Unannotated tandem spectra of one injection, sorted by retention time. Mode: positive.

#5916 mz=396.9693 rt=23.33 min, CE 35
mz=74.9916 int=24; mz=137.9120 int=25; mz=157.9336 int=24; mz=166.0674 int=26; mz=192.9891 int=35; mz=210.9995 int=26; mz=226.9869 int=29; mz=230.2240 int=27; mz=270.0474 int=26; mz=326.8858 int=83; mz=365.2487 int=30; mz=370.8755 int=41; mz=370.8999 int=100

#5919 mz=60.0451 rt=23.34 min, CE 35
mz=60.0451 int=100; mz=60.0815 int=1

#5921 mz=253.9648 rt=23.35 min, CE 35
mz=55.0316 int=3; mz=80.8912 int=3; mz=128.9534 int=3; mz=141.9955 int=2; mz=212.9383 int=92; mz=216.1610 int=5; mz=216.1742 int=18; mz=230.9489 int=100; mz=248.9459 int=13; mz=253.9645 int=8

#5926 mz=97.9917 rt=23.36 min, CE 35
mz=56.9655 int=100; mz=74.9760 int=1

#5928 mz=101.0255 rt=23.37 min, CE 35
mz=54.0010 int=15; mz=59.0612 int=100; mz=59.9617 int=39; mz=76.0979 int=15; mz=84.0687 int=26; mz=101.0255 int=52

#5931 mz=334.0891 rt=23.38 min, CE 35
mz=64.0729 int=5; mz=66.0383 int=5; mz=79.9912 int=5; mz=142.1407 int=4; mz=151.9578 int=5; mz=152.0282 int=5; mz=152.0495 int=4; mz=202.1776 int=5; mz=246.0104 int=6; mz=257.1163 int=5; mz=267.9695 int=5; mz=270.0477 int=7; mz=284.9234 int=8; mz=286.0414 int=11; mz=288.0575 int=100; mz=288.9326 int=6; mz=306.0681 int=84; mz=310.9141 int=29; mz=311.0741 int=8; mz=329.0847 int=10

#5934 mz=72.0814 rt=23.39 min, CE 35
mz=53.0394 int=1; mz=55.0550 int=23; mz=56.0502 int=1; mz=57.0581 int=8; mz=72.0814 int=100

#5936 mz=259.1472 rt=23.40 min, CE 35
mz=140.1873 int=20; mz=209.9676 int=34; mz=211.0507 int=19; mz=212.9329 int=17; mz=212.9776 int=31; mz=212.9885 int=100; mz=230.7707 int=23; mz=230.9329 int=29; mz=230.9995 int=31; mz=235.9921 int=67; mz=236.0050 int=56; mz=248.9429 int=18; mz=252.0107 int=21; mz=253.9519 int=17; mz=253.9805 int=25

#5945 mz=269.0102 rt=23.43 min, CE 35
mz=90.8723 int=4; mz=110.9865 int=4; mz=128.9536 int=100; mz=144.9269 int=7; mz=153.0096 int=11; mz=158.0148 int=14; mz=176.0255 int=22; mz=198.9619 int=9; mz=199.0416 int=7; mz=220.7464 int=15; mz=228.9158 int=5; mz=242.8835 int=5

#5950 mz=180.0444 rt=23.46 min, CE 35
mz=56.9656 int=13; mz=57.0706 int=2; mz=96.9048 int=2; mz=97.9918 int=10; mz=105.0829 int=2; mz=116.0021 int=30; mz=134.0126 int=100; mz=134.9991 int=4; mz=152.0231 int=22; mz=153.0094 int=7; mz=156.9810 int=8; mz=156.9874 int=12; mz=156.9949 int=3; mz=157.0284 int=6; mz=158.0143 int=2; mz=174.9848 int=26; mz=174.9917 int=14; mz=174.9987 int=4; mz=176.0254 int=3

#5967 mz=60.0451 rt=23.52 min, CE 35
mz=60.0452 int=100; mz=60.0815 int=1

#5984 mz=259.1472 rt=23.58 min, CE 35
mz=50.0222 int=76; mz=70.1047 int=100; mz=70.9286 int=76; mz=91.8587 int=76; mz=168.0005 int=74; mz=210.8546 int=89; mz=217.0856 int=95; mz=235.9923 int=98

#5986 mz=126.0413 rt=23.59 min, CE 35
mz=79.0125 int=17; mz=84.0562 int=28; mz=84.9602 int=27; mz=85.0514 int=63; mz=89.9245 int=18; mz=101.0255 int=100; mz=102.0224 int=47; mz=103.0257 int=46; mz=119.0362 int=54; mz=120.0146 int=21; mz=120.0326 int=59; mz=121.0149 int=91; mz=121.0360 int=23

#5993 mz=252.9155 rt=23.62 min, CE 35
mz=128.9536 int=100; mz=218.9695 int=3; mz=226.9363 int=23

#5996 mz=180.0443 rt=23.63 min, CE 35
mz=56.9655 int=13; mz=69.9913 int=2; mz=70.0867 int=2; mz=72.9973 int=2; mz=97.9918 int=15; mz=116.0021 int=45; mz=134.0125 int=100; mz=152.0232 int=31; mz=153.0091 int=3; mz=156.9873 int=4; mz=157.0287 int=7; mz=158.8806 int=3; mz=174.9850 int=11; mz=174.9920 int=5; mz=174.9985 int=3

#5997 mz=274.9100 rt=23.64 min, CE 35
mz=128.9535 int=100; mz=234.9176 int=4; mz=274.9098 int=7

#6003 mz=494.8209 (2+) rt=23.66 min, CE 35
mz=69.5793 int=2; mz=69.6351 int=2; mz=72.5722 int=3; mz=76.5803 int=2; mz=79.0360 int=2; mz=79.1701 int=2; mz=92.4759 int=2; mz=103.9604 int=2; mz=118.3343 int=2; mz=128.6826 int=2; mz=128.9536 int=100; mz=156.4787 int=2; mz=222.5981 int=5; mz=237.6780 int=2; mz=281.5024 int=2; mz=283.8376 int=2; mz=384.1393 int=2; mz=407.7331 int=2; mz=450.8513 int=2; mz=468.8173 int=3; mz=483.5052 int=3; mz=494.8188 int=6; mz=541.9562 int=2; mz=742.7586 int=3; mz=768.7287 int=3; mz=776.7011 int=3; mz=816.6984 int=10; mz=860.6906 int=4

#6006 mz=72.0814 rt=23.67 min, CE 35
mz=53.0394 int=1; mz=55.0550 int=25; mz=56.0503 int=1; mz=57.0581 int=8; mz=72.0815 int=100

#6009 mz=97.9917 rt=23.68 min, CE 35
mz=56.9655 int=100; mz=74.9759 int=1

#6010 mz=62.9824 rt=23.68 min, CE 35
mz=59.9992 int=1; mz=62.9825 int=100

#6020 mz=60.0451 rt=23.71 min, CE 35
mz=60.0451 int=100; mz=60.0815 int=1

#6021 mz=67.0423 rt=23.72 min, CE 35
mz=51.5084 int=68; mz=53.1087 int=74; mz=57.8876 int=83; mz=59.6535 int=87; mz=61.7691 int=100; mz=62.8126 int=84; mz=64.2452 int=77

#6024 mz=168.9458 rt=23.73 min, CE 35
mz=62.9825 int=2; mz=128.9535 int=100

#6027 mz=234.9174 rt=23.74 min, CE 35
mz=62.9825 int=1; mz=128.9536 int=100

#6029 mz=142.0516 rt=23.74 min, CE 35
mz=64.0479 int=18; mz=95.0493 int=21; mz=96.0529 int=100; mz=106.0483 int=25

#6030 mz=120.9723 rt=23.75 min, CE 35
mz=62.0916 int=7; mz=62.9825 int=100; mz=96.0241 int=14; mz=103.1389 int=7; mz=120.9722 int=45

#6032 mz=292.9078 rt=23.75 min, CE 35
mz=62.9825 int=1; mz=128.9536 int=100; mz=226.9364 int=11; mz=266.9291 int=2; mz=292.9079 int=23

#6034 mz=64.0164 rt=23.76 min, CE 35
mz=64.1605 int=100

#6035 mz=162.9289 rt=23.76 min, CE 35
mz=55.0550 int=2; mz=57.0707 int=4; mz=62.9825 int=11; mz=89.0602 int=6; mz=98.9907 int=2; mz=101.0963 int=2; mz=105.0338 int=1; mz=107.0706 int=2; mz=136.9498 int=100; mz=154.9603 int=4; mz=162.9291 int=15

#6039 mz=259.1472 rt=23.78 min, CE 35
mz=66.9706 int=23; mz=72.8933 int=20; mz=83.0682 int=20; mz=140.8344 int=20; mz=217.8392 int=33; mz=217.8520 int=100; mz=248.9281 int=22

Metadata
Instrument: Q Exactive
Run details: method: HILIC positive mode DDA; material: marine particulate matter on filter; dose: 90 nM; time: 6 hours; latitude and longitude as deposited: 48.15 N, 123.01 W; setting: Puget Sound seawater, 8 m depth, summer; treatment: 13C7,15N-labelled homarine
Title: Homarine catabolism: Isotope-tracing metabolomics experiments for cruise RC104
